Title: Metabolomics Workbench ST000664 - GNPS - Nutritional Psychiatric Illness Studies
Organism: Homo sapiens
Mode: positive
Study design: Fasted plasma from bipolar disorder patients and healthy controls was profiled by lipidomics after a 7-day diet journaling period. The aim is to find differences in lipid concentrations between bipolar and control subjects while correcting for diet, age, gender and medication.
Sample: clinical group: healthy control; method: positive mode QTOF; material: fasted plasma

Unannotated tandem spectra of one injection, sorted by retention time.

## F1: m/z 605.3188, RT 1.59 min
59.063/0.11
217.018/0.11
411.043/0.17
518.332/0.02
545.313/0.03
546.327/0.05
547.357/0.21
587.439/0.05
588.426/0.08
605.319/1.00

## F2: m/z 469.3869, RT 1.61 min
133.101/0.07
291.230/0.15
349.347/0.05
367.360/0.16
397.348/0.15
405.385/0.07
415.357/0.69
433.365/1.00
451.373/0.19
469.385/0.96

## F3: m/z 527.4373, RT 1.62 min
59.063/0.30
89.060/0.01
133.089/0.03
327.198/0.06
327.220/0.04
359.187/0.02
510.394/0.03
510.408/0.01
527.435/1.00

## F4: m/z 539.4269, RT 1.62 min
375.358/0.07
379.283/0.08
391.356/0.23
457.412/0.14
486.401/0.10
503.406/0.38
504.402/0.10
521.417/1.00
522.429/0.11
539.425/0.52

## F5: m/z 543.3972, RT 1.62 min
59.063/0.06
104.110/0.03
217.021/0.10
349.180/0.16
483.170/0.06
484.241/0.11
484.257/0.11
498.348/0.05
518.310/0.07
543.395/1.00

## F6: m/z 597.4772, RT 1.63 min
59.063/0.12
104.108/0.13
419.184/0.05
459.235/0.04
479.255/0.08
498.344/0.05
535.285/0.37
535.318/0.05
537.292/0.04
597.472/1.00

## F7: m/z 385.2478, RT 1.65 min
59.063/1.00
368.319/0.08
385.251/0.60

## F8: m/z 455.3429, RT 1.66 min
59.063/0.34
167.037/0.01
195.029/0.01
232.991/0.01
283.286/0.02
314.274/0.26
437.275/0.01
437.295/0.02
438.337/0.02
455.346/1.00

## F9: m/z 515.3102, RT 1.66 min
104.108/0.10
162.947/0.02
184.073/0.04
313.275/0.05
419.185/0.02
431.185/0.04
478.257/0.04
478.324/0.14
485.773/0.05
515.312/1.00

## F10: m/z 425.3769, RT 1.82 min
89.060/0.24
90.063/0.06
133.086/0.34
134.089/0.12
151.095/0.04
177.113/0.09
239.147/1.00
240.151/0.85
408.256/0.06
408.338/0.81

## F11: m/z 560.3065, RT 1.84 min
89.060/0.03
162.949/0.03
261.223/0.04
305.248/0.06
321.205/0.04
403.228/0.05
501.233/0.18
504.275/0.09
543.387/0.35
560.306/1.00

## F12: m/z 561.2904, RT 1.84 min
59.063/0.54
121.065/0.17
133.086/0.11
397.148/0.12
498.256/0.15
501.170/0.26
501.189/0.15
502.240/0.57
505.274/0.23
544.387/1.00

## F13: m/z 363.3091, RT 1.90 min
89.061/0.22
133.087/0.23
195.122/0.81
251.051/0.07
260.960/0.10
303.214/0.36
321.233/0.09
328.258/0.09
346.022/0.14
363.307/1.00

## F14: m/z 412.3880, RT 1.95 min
59.063/0.83
100.113/0.08
217.018/0.31
218.020/0.31
232.981/0.14
293.005/0.10
311.011/0.04
352.038/0.09
352.209/0.03
412.390/1.00

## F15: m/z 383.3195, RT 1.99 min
57.072/0.07
81.069/0.10
81.074/0.05
91.057/0.06
93.072/0.06
95.090/0.09
119.085/0.57
169.092/0.10
322.991/0.07
323.184/1.00

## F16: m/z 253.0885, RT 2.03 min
59.063/0.41
114.953/0.03
116.969/0.64
134.978/0.06
152.989/0.03
195.036/1.00
253.089/0.10

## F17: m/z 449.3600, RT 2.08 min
59.063/0.16
228.198/0.16
305.251/0.10
389.196/0.26
395.331/0.32
403.355/0.21
413.336/0.31
414.208/0.09
431.344/0.37
449.355/1.00

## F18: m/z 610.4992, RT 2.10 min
279.233/0.33
435.346/0.16
492.272/0.13
511.354/0.11
539.443/0.11
548.299/0.46
557.453/0.41
575.463/1.00
593.474/0.65
610.506/0.32

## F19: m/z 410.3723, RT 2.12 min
59.064/0.50
149.023/0.13
167.034/0.02
261.152/0.03
279.159/0.02
352.319/0.02
393.224/0.03
393.317/0.02
410.373/1.00

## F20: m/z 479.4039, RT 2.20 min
59.063/0.15
314.986/0.02
444.363/0.01
451.204/0.03
479.406/1.00

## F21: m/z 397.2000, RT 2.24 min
119.085/0.69
135.085/0.09
149.021/0.13
150.028/0.15
197.130/0.11
295.202/0.14
296.194/0.40
314.204/0.09
352.317/0.06
397.199/1.00

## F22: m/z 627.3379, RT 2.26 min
59.062/0.12
97.076/1.00
217.013/0.20
433.326/0.17
554.227/0.57
567.165/0.32
567.402/0.13
592.458/0.20
610.239/0.97
610.486/0.40

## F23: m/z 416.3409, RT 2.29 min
59.064/0.38
199.068/0.05
295.192/0.30
296.199/1.00
313.203/0.06
314.209/0.20
356.220/0.26
356.252/0.07
399.248/0.09
416.346/0.57

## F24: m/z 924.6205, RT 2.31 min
195.124/0.28
217.015/0.08
377.324/0.54
394.351/1.00
411.041/0.20
412.056/0.09
531.257/0.04
546.342/0.03
847.598/0.03
924.634/0.07

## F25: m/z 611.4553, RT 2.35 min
280.235/0.03
295.195/1.00
313.205/0.18
355.217/0.10
551.433/0.77
558.454/0.05
569.445/0.05
576.467/0.14
594.476/0.10
611.452/0.32

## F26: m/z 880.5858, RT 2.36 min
119.087/0.06
151.098/0.05
333.294/0.04
350.329/0.09
397.199/0.07
411.177/0.05
531.272/1.00
548.296/0.38
820.564/0.12
880.590/0.20

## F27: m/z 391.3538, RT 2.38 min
59.062/0.54
116.969/0.09
149.023/0.63
167.035/0.09
195.035/0.11
196.039/0.06
279.162/0.06
373.052/0.06
373.069/0.12
391.350/1.00

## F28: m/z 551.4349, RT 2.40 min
59.062/0.10
119.086/0.37
120.090/0.17
133.064/0.10
184.073/0.11
238.167/0.13
295.192/0.82
313.206/0.15
534.287/1.00
551.430/0.95

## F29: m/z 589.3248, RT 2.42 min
59.063/0.14
119.084/0.01
201.045/0.01
311.254/0.01
427.009/0.01
531.278/0.01
587.420/0.01
587.541/0.01
589.324/1.00

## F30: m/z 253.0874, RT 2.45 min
59.063/0.39
88.937/0.02
114.952/0.03
116.969/0.65
134.978/0.05
152.990/0.03
195.036/1.00
253.088/0.10

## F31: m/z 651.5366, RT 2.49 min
59.064/0.13
184.072/0.24
185.078/0.05
457.290/0.03
457.331/0.01
497.336/0.02
547.282/0.03
548.345/0.01
593.474/0.02
651.527/1.00

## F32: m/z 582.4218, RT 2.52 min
104.108/0.02
184.073/0.12
506.356/0.08
524.369/1.00
582.421/0.10

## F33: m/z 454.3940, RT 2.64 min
89.061/0.08
133.086/0.10
134.090/0.06
239.149/0.21
240.152/0.33
241.154/0.29
391.358/0.05
419.356/0.05
437.374/0.35
454.396/1.00

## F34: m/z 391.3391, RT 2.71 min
89.061/0.19
116.967/0.13
133.086/0.11
149.023/1.00
167.036/0.22
195.033/0.20
195.123/0.88
197.047/0.22
356.280/0.13
356.294/0.15

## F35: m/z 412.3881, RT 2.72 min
59.063/0.58
100.110/0.07
217.017/0.18
218.022/0.07
293.003/0.09
311.208/0.04
352.037/0.07
353.268/0.29
377.344/0.03
412.390/1.00

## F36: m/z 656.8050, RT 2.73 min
527.184/0.11
581.240/0.13
582.247/0.12
583.247/0.44
584.250/0.07
637.303/0.35
638.309/0.05
639.308/1.00
640.312/0.26
656.807/0.05

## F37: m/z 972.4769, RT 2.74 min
525.182/0.02
581.241/0.16
637.303/1.00
654.329/0.23
972.477/0.15

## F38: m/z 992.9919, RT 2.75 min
525.168/0.03
581.243/0.20
637.302/1.00
654.330/0.18
660.295/0.02
661.286/0.05
662.310/0.03
695.355/0.78
696.367/0.03
992.995/0.09

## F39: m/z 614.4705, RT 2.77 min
245.223/0.14
263.235/0.26
281.243/0.55
299.254/0.27
317.267/0.47
415.247/0.23
561.478/0.65
579.495/1.00
597.504/0.47
614.462/0.52

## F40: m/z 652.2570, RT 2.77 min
184.073/0.11
635.288/1.00

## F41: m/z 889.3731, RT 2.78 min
59.062/0.08
195.036/0.33
253.088/1.00
695.356/0.37
831.331/0.02
889.377/0.24

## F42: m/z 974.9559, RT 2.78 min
581.239/0.29
583.244/0.03
637.299/1.00
638.305/0.21
639.308/0.17
644.320/0.09
654.326/0.16
654.360/0.05
659.286/0.89
974.957/0.48

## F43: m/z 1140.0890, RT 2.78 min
581.237/0.11
637.308/1.00
638.311/0.07
654.301/0.07
654.329/0.25
659.252/0.09
659.277/0.24
659.300/0.29
974.961/0.86
1140.080/0.11

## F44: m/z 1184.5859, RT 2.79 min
119.083/0.03
397.199/0.05
411.176/0.04
531.273/1.00
548.295/0.06
637.300/0.16
659.279/0.03
854.309/0.07
854.353/0.04
1184.590/0.43

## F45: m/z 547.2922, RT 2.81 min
217.017/1.00
353.267/0.11
429.236/0.02
429.254/0.02
547.291/0.32

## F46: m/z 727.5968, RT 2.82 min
59.063/0.19
195.031/0.02
295.196/0.01
379.206/0.03
710.372/0.02
727.596/1.00

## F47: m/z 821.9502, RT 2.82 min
490.180/0.05
491.381/0.09
492.170/0.05
581.248/0.06
637.299/0.83
654.307/0.04
654.332/0.11
656.802/0.25
659.286/1.00
660.314/0.04

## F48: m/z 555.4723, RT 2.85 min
59.063/0.19
223.063/0.15
281.046/0.12
355.064/0.10
356.069/0.28
371.102/0.15
372.103/0.38
451.233/0.72
497.277/0.30
555.470/1.00

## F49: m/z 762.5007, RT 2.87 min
295.194/0.14
313.206/0.03
369.230/0.05
432.224/0.66
450.227/0.02
607.454/0.02
625.460/0.03
699.508/0.04
700.503/0.05
762.497/1.00

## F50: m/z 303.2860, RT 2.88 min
57.081/0.28
59.063/0.89
79.060/0.22
89.060/0.58
107.072/0.76
107.093/0.51
268.200/1.00
286.168/0.83
286.278/0.83
303.287/0.21

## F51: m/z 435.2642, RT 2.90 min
104.994/0.09
195.040/0.04
301.210/0.08
314.992/0.04
353.265/1.00
375.247/0.19
417.333/0.03
435.269/0.25

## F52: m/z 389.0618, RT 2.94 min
116.969/0.31
134.979/0.05
195.036/1.00
371.053/0.20
389.065/0.07

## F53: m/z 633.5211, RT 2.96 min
59.064/0.19
103.087/0.02
195.036/0.09
299.134/0.05
353.204/0.03
355.209/0.02
513.103/0.02
534.290/0.03
571.195/0.03
633.518/1.00

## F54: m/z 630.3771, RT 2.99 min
100.113/0.19
119.085/0.11
133.064/0.04
263.136/0.05
307.123/0.04
397.205/0.13
411.180/0.04
531.268/0.55
589.409/0.03
630.374/1.00

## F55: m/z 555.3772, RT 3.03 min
223.064/0.20
281.050/0.23
282.055/0.16
355.068/0.37
356.070/0.74
371.102/0.38
372.101/1.00
520.148/0.15
538.138/0.16
555.373/0.85

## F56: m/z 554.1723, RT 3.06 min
207.032/0.10
223.065/0.28
225.043/0.06
267.000/0.18
281.051/0.27
355.068/0.74
371.100/1.00
519.130/0.07
537.157/0.07
554.169/0.20

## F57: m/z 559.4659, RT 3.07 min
321.211/0.04
333.274/0.07
365.135/0.07
374.097/0.05
463.971/0.04
499.170/0.04
499.219/0.11
523.472/0.04
541.455/0.08
559.465/1.00

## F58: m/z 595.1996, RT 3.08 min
59.064/0.62
401.192/0.32
535.247/0.13
542.463/0.45
559.459/0.27
560.483/0.46
577.481/0.28
578.478/0.30
578.499/0.20
595.202/1.00

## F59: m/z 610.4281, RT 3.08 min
151.076/0.34
175.076/0.04
417.370/0.79
441.375/0.06
482.374/0.11
557.379/0.23
593.397/0.06
593.460/0.02
610.426/1.00

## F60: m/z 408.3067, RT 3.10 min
81.020/0.13
178.120/0.08
195.124/0.07
206.151/0.10
221.174/0.65
250.177/1.00
266.172/0.32
362.304/0.21
406.292/0.22
408.307/0.75

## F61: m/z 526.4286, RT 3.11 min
89.061/0.06
133.087/0.14
177.110/0.04
184.069/0.03
221.139/0.04
327.204/0.48
508.369/0.04
509.391/0.10
509.419/0.06
526.422/1.00

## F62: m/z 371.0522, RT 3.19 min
59.061/0.11
116.969/0.39
184.855/0.04
195.036/0.65
232.981/0.04
293.004/0.04
310.995/0.19
329.010/0.19
355.066/0.15
371.056/1.00

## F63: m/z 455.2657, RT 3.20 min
59.063/0.03
261.110/0.04
321.211/1.00
321.279/0.04
339.223/0.11
395.000/0.02
395.235/0.24
397.324/0.04
455.270/0.67

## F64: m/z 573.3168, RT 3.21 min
119.084/0.11
133.100/0.11
161.132/0.39
195.035/0.27
217.018/1.00
307.122/0.09
379.280/0.13
379.305/0.07
411.037/0.13
573.316/0.82

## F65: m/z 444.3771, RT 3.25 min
59.063/0.54
100.113/0.16
309.213/0.24
310.213/0.57
323.225/0.34
324.229/0.90
341.230/0.12
342.237/0.19
384.250/0.36
444.375/1.00

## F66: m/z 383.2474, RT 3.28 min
323.225/1.00
324.228/0.03
341.235/0.16
383.253/0.18

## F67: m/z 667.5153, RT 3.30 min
309.209/0.18
323.225/0.48
327.219/0.03
341.237/0.09
383.245/0.08
401.256/0.01
607.495/0.38
625.508/0.02
667.513/1.00

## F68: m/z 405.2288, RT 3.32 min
195.039/0.08
246.200/0.04
323.226/0.35
327.289/0.07
341.236/0.10
345.215/0.10
347.245/0.06
364.251/0.08
388.319/0.06
405.228/1.00

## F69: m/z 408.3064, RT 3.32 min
81.020/0.14
178.119/0.10
206.151/0.12
220.170/0.10
221.174/0.76
250.177/1.00
266.170/0.29
362.302/0.24
367.278/0.11
408.307/0.58

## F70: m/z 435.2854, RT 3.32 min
109.005/0.07
127.016/0.12
165.031/0.13
382.309/0.03
400.329/0.17
418.336/0.04
435.283/1.00

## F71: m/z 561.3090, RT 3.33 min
217.017/1.00
367.274/0.10
561.305/0.23

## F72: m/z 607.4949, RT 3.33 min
323.226/1.00
341.239/0.24
367.272/0.03
473.215/0.02
487.206/0.03
547.254/0.03
549.336/0.05
572.476/0.03
607.493/0.66

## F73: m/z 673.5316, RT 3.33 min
329.242/1.00
367.280/0.13
389.261/0.06
613.507/0.05
673.528/0.47

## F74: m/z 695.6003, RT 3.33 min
59.063/0.03
217.018/0.09
310.322/0.05
329.234/0.03
351.270/0.04
351.307/1.00
411.044/0.15
580.535/0.15
635.463/0.03
695.594/0.26

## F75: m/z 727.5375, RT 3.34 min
309.208/0.15
323.225/0.18
327.220/0.04
341.234/0.05
383.251/0.10
443.266/0.19
607.493/0.17
667.510/1.00
668.526/0.04

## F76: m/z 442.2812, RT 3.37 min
323.227/1.00
327.300/0.07
341.236/0.22
382.262/0.47
384.305/0.08
400.277/0.08
407.254/0.12
407.369/0.08
425.277/0.10
425.350/0.08

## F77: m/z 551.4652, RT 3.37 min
195.035/0.38
217.021/0.25
218.021/0.20
357.209/0.45
497.432/0.73
515.434/0.31
533.455/1.00
534.259/0.18
534.444/0.14
551.466/0.23

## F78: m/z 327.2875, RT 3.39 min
95.084/0.05
152.061/0.16
153.069/0.16
168.049/0.08
174.986/0.09
215.022/0.16
228.095/0.10
233.037/0.06
251.052/0.23
327.286/1.00

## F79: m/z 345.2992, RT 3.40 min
59.064/0.43
104.997/0.17
253.254/0.71
262.979/0.36
283.260/0.19
327.284/0.91
327.296/0.84
328.088/1.00
328.206/0.30
345.296/0.53

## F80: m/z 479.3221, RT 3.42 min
59.063/0.79
195.035/0.24
314.977/0.05
323.222/0.43
479.321/1.00

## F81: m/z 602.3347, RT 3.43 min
178.117/0.13
217.017/0.61
221.175/0.44
222.187/0.16
250.178/0.42
266.175/0.39
408.305/1.00
481.207/0.13
542.229/0.25
602.331/0.99

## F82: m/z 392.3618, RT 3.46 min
59.063/1.00
113.060/0.10
113.132/0.04
149.023/0.68
150.026/0.37
167.034/0.06
168.037/0.10
234.199/0.10
333.282/0.03
392.366/0.46

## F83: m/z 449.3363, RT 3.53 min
59.062/0.71
300.230/0.09
342.298/0.07
367.287/0.11
414.321/0.11
414.339/0.12
432.334/0.23
432.348/0.10
432.869/0.06
449.338/1.00

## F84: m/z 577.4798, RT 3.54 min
195.040/0.09
305.238/0.09
391.358/0.12
405.378/0.17
435.343/0.09
457.288/0.13
477.384/0.13
541.458/0.36
559.469/0.80
577.477/1.00

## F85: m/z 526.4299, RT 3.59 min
89.061/0.12
133.086/0.25
177.113/0.14
217.017/0.16
283.174/0.08
327.201/1.00
381.303/0.07
415.025/0.08
509.190/0.04
509.409/0.53

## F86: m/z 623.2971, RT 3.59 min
59.062/0.13
195.039/0.12
371.048/0.29
429.256/0.06
561.252/0.07
561.286/0.01
563.098/0.02
563.279/0.05
565.097/0.01
623.301/1.00

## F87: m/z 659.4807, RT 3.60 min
133.087/0.05
195.038/0.06
221.133/0.03
301.137/0.13
397.275/0.05
465.318/0.03
465.355/0.03
555.252/0.12
555.271/0.04
659.485/1.00

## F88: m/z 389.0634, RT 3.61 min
116.968/0.29
134.979/0.04
195.036/1.00
371.054/0.20
389.067/0.07

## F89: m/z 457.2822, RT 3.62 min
323.224/1.00
341.237/0.14
397.259/0.12
457.280/0.91

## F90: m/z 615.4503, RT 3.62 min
89.061/0.04
133.087/0.05
177.111/0.04
195.040/0.02
480.791/0.02
481.216/0.10
495.218/0.03
555.251/0.24
606.936/0.12
615.453/1.00

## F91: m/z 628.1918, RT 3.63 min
223.062/0.21
266.998/0.19
281.052/0.20
297.083/0.15
341.017/0.25
355.071/0.84
371.100/1.00
429.086/0.16
445.118/0.25
628.194/0.31

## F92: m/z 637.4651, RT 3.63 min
133.086/0.09
443.345/0.11
457.285/0.12
503.275/0.11
577.227/0.09
577.300/0.15
581.230/0.15
581.240/0.10
628.955/0.20
637.469/1.00

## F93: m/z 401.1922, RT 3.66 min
59.062/0.03
141.053/0.02
145.100/0.01
214.958/0.02
289.065/0.13
296.967/0.02
340.977/0.02
382.980/0.01
383.324/0.04
401.191/1.00

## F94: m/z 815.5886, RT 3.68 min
323.225/0.24
341.235/0.06
397.263/0.10
415.272/0.05
457.281/1.00
663.520/0.09
681.531/0.08
755.564/0.29
815.588/0.82

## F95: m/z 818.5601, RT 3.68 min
323.226/0.11
397.261/0.05
415.272/0.03
459.290/0.02
460.255/0.59
478.265/0.02
664.518/0.02
755.562/0.02
756.572/0.07
818.560/1.00

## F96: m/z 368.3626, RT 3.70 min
59.063/1.00
149.022/0.10
310.309/0.04
333.203/0.13
351.212/0.05
368.361/0.15

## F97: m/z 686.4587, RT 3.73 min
219.176/0.04
279.124/0.34
310.311/0.17
311.312/0.07
335.195/0.05
445.188/1.00
501.245/0.25
501.261/0.08
557.297/0.18
686.453/0.93

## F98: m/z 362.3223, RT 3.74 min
57.074/0.07
58.075/0.08
268.268/0.10
269.268/0.10
327.265/0.08
342.307/0.18
344.313/1.00
345.300/0.08
345.315/0.03
362.317/0.39

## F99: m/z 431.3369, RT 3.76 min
116.969/0.27
129.055/0.46
195.034/0.65
237.083/0.81
341.305/0.59
360.369/0.34
395.308/0.26
396.395/0.60
413.321/1.00
431.338/0.74

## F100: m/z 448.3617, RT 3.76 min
95.087/0.03
129.054/0.15
181.949/0.03
267.269/0.03
341.302/0.67
383.314/0.10
395.310/0.16
413.326/1.00
431.334/0.65
448.360/0.24
